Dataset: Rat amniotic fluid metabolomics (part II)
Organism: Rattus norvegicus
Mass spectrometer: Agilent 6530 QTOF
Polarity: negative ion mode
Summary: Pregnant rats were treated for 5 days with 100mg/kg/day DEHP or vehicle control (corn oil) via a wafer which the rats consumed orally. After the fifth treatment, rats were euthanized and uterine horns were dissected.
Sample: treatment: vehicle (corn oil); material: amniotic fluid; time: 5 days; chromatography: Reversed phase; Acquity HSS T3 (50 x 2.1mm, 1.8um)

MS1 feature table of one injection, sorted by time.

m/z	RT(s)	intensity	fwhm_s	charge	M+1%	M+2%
736.259	1325	1.3e3	5	1	43	-
544.268	1326	1.3e3	4	-	-	-
225.063	1326	1.1e3	19	-	-	-
295.225	1326	1.4e3	4	-	-	-
648.279	1326	1.4e3	3	-	-	-
250.189	1326	1.4e3	4	-	-	-
792.289	1326	1.1e3	6	-	-	-
339.250	1326	1.1e3	3	-	-	-
371.184	1326	9.3e2	2	-	-	-
600.206	1327	4.0e3	4	1	36	-
624.204	1327	3.5e3	3	-	-	-
273.188	1327	2.4e3	3	1	32	-
333.219	1327	2.3e3	6	1	27	-
630.237	1327	2.1e3	4	1	45	-
654.236	1327	2.1e3	4	1	40	-
509.336	1327	1.6e3	3	-	-	-
428.183	1327	1.1e3	4	-	-	-
295.228	1327	1.0e3	5	-	-	-
363.250	1327	9.8e2	6	-	-	-
995.609	1327	4.9e3	3	1	51	21
626.266	1327	2.8e3	4	1	49	-
582.242	1327	1.8e3	3	-	-	-
558.238	1327	1.7e3	3	1	37	41
794.587	1327	1.3e3	3	1	56	-
722.226	1327	1.1e3	4	-	-	-
443.246	1328	2.8e3	3	-	-	-
670.288	1328	2.7e3	4	1	40	-
676.301	1328	2.1e3	3	1	24	-
480.309	1328	1.5e3	4	-	-	-
153.869	1328	1.4e3	21	-	-	-
728.243	1328	1.2e3	5	-	-	-
498.179	1328	1.1e3	8	-	-	-
552.329	1328	3.8e3	4	-	-	-
160.842	1328	2.1e3	9	-	-	-
598.289	1328	1.8e3	3	-	-	-
211.917	1328	1.1e3	7	-	-	-
172.868	1328	1.1e3	20	-	-	-
233.861	1329	1.7e3	8	-	-	-
429.217	1329	1.2e3	6	-	-	-
494.109	1329	1.0e3	7	-	-	-
319.252	1330	3.3e3	3	-	-	-
329.279	1330	1.9e3	3	-	-	-
213.184	1330	1.5e3	3	-	-	-
164.837	1330	1.2e3	7	-	-	-
194.923	1330	9.3e2	7	-	-	-
309.175	1330	2.5e3	23	-	-	-
207.837	1330	2.0e3	7	-	-	-
269.838	1330	1.3e3	6	-	-	-
201.889	1331	1.8e3	7	-	-	-
347.259	1331	1.3e3	3	-	-	-
260.910	1331	9.4e2	4	-	-	-
310.930	1331	2.1e3	7	-	-	-
378.918	1332	1.7e3	7	-	-	-
142.929	1332	1.6e3	10	-	-	-
246.887	1332	1.1e3	6	-	-	-
238.932	1332	9.2e2	6	-	-	-
164.926	1332	4.1e3	7	-	-	-
146.926	1332	2.7e3	64	-	-	-
166.923	1332	1.7e3	7	-	-	-
372.901	1332	1.4e3	6	-	-	-
440.888	1332	1.3e3	6	-	-	-
198.931	1332	1.3e3	7	-	-	-
184.910	1332	1.2e3	6	-	-	-
125.874	1332	1.0e3	4	-	-	-
506.132	1332	9.8e2	7	-	-	-
508.876	1332	9.5e2	5	-	-	-
132.868	1333	2.5e3	232	-	-	-
304.913	1333	2.2e3	7	-	-	-
205.840	1333	2.2e3	7	-	-	-
260.907	1333	1.3e3	3	-	-	-
516.154	1333	1.3e3	8	-	-	-
279.868	1333	1.0e3	7	-	-	-
215.870	1333	1.0e3	8	-	-	-
162.839	1333	2.0e3	8	-	-	-
492.113	1333	1.2e3	7	-	-	-
361.202	1334	1.6e3	7	-	-	-
694.264	1334	1.5e3	5	-	-	-
660.259	1334	2.1e3	6	-	-	-
796.231	1334	9.9e2	6	1	46	-
461.326	1334	9.4e2	5	-	-	-
738.274	1335	4.3e3	5	1	38	13
744.288	1335	2.1e3	5	1	30	-
481.322	1335	1.7e3	4	-	-	-
413.243	1335	1.4e3	8	1	38	-
300.259	1335	1.1e3	5	-	-	-
393.285	1335	2.7e3	5	-	-	-
688.261	1335	2.3e3	4	1	31	46
179.055	1335	2.0e3	6	-	-	-
339.216	1335	1.6e3	3	-	-	-
225.063	1335	1.3e3	9	-	-	-
766.559	1335	1.2e3	3	-	-	-
669.399	1335	1.1e3	2	-	-	-
640.259	1335	1.1e3	5	1	51	-
151.041	1335	9.6e2	4	-	-	-
159.947	1336	2.7e3	7	-	-	-
115.956	1336	2.6e3	5	-	-	-
520.264	1336	2.5e3	3	-	-	-
102.936	1336	2.5e3	3	-	-	-
666.276	1336	1.9e3	6	1	32	46
85.947	1336	1.2e3	8	-	-	-
467.170	1336	9.7e2	5	1	42	47
556.317	1336	4.3e3	4	1	36	35
806.262	1336	2.3e3	5	1	38	-
973.626	1336	1.8e3	3	1	60	-
728.245	1336	1.6e3	5	-	-	-
231.930	1336	1.4e3	8	-	-	-
680.242	1336	1.1e3	6	-	-	-
119.908	1337	4.1e3	61	-	-	-
450.269	1337	2.4e3	4	-	-	-
634.334	1337	2.1e3	3	-	-	-
295.226	1337	1.8e3	3	-	-	-
624.293	1337	1.4e3	4	-	-	-
997.624	1337	9.2e2	3	-	-	-
313.271	1337	2.3e3	8	1	33	-
662.262	1337	1.4e3	5	1	34	-
190.927	1337	9.9e2	9	-	-	-
580.315	1338	4.0e3	4	-	-	-
658.335	1338	2.5e3	4	1	34	-
165.895	1338	2.5e3	21	-	-	-
251.201	1338	2.1e3	2	-	-	-
162.839	1338	2.1e3	10	-	-	-
121.905	1338	1.7e3	21	-	-	-
201.889	1338	1.7e3	9	-	-	-
260.910	1338	9.7e2	6	-	-	-
488.245	1338	3.3e3	3	1	36	-
345.244	1338	2.5e3	3	1	23	-
502.149	1338	2.4e3	12	-	-	-
207.836	1338	1.9e3	6	-	-	-
582.315	1338	1.6e3	4	-	-	-
342.266	1338	1.0e3	3	-	-	-
670.389	1339	1.6e3	3	-	-	-
398.326	1339	1.4e3	4	-	-	-
372.898	1339	1.2e3	4	-	-	-
203.887	1339	1.2e3	9	-	-	-
271.834	1339	1.0e3	5	-	-	-
164.837	1339	9.2e2	14	-	-	-
431.279	1339	3.0e3	4	1	38	-
205.840	1339	1.9e3	7	-	-	-
378.917	1339	1.7e3	9	-	-	-
494.107	1339	1.5e3	9	-	-	-
508.120	1339	1.1e3	6	-	-	-
604.317	1340	3.2e3	3	1	36	53
518.153	1340	1.5e3	9	-	-	-
135.898	1340	1.5e3	15	-	-	-
166.923	1340	1.4e3	6	-	-	-
232.916	1340	1.2e3	8	-	-	-
175.957	1340	9.8e2	5	-	-	-
102.943	1340	2.8e3	8	-	-	-
594.280	1340	2.5e3	3	1	26	-
101.024	1340	2.1e3	23	-	-	-
682.332	1340	1.8e3	3	1	45	-
233.861	1340	1.3e3	9	-	-	-
584.255	1340	9.4e2	3	-	-	-
304.914	1341	1.9e3	24	-	-	-
492.111	1341	1.7e3	10	-	-	-
662.267	1341	1.2e3	4	-	-	-
440.887	1341	1.2e3	6	-	-	-
396.310	1341	9.9e2	4	-	-	-
386.281	1342	2.1e3	4	1	33	-
720.292	1342	1.8e3	4	-	-	-
498.187	1342	1.8e3	14	-	-	-
581.321	1342	1.5e3	4	-	-	-
957.971	1342	3.0e3	4	1	23	-
956.975	1342	1.8e3	8	-	-	-
686.274	1342	1.8e3	3	1	37	42
503.296	1342	1.4e3	3	-	-	-
218.955	1342	1.2e3	3	-	-	-
171.139	1342	1.0e3	9	-	-	-
624.305	1343	5.0e3	4	1	38	41
702.321	1343	4.7e3	3	1	37	-
421.202	1343	4.1e3	3	1	30	-
764.289	1343	3.8e3	4	1	40	-
413.246	1343	2.8e3	3	-	-	-
506.326	1343	2.4e3	4	-	-	-
832.277	1343	2.0e3	4	1	42	-
770.304	1343	1.8e3	4	1	29	-
692.291	1343	1.7e3	4	1	38	-
714.278	1343	1.7e3	3	-	-	-
822.246	1343	1.1e3	3	-	-	-
155.004	1343	1.1e3	18	-	-	-
389.270	1343	9.7e2	5	-	-	-
736.255	1343	9.6e2	4	-	-	-
463.340	1343	9.1e2	12	-	-	-
546.281	1343	3.5e3	3	1	25	-
754.262	1343	1.3e3	5	-	-	-
215.032	1343	1.2e3	16	-	-	-
536.251	1343	1.1e3	2	-	-	-
279.163	1343	1.1e3	21	-	-	-
488.157	1344	1.3e3	9	-	-	-
490.159	1344	9.9e2	2	-	-	-
506.131	1344	1.4e3	9	-	-	-
492.116	1344	1.3e3	3	-	-	-
792.574	1345	1.7e3	3	1	53	-
149.918	1345	1.2e3	10	-	-	-
469.174	1345	9.9e2	9	-	-	-
218.959	1345	9.7e2	8	-	-	-
640.362	1345	5.2e3	3	1	35	13
307.204	1345	2.6e3	3	-	-	-
251.201	1345	1.5e3	3	-	-	-
407.200	1345	1.1e3	3	-	-	-
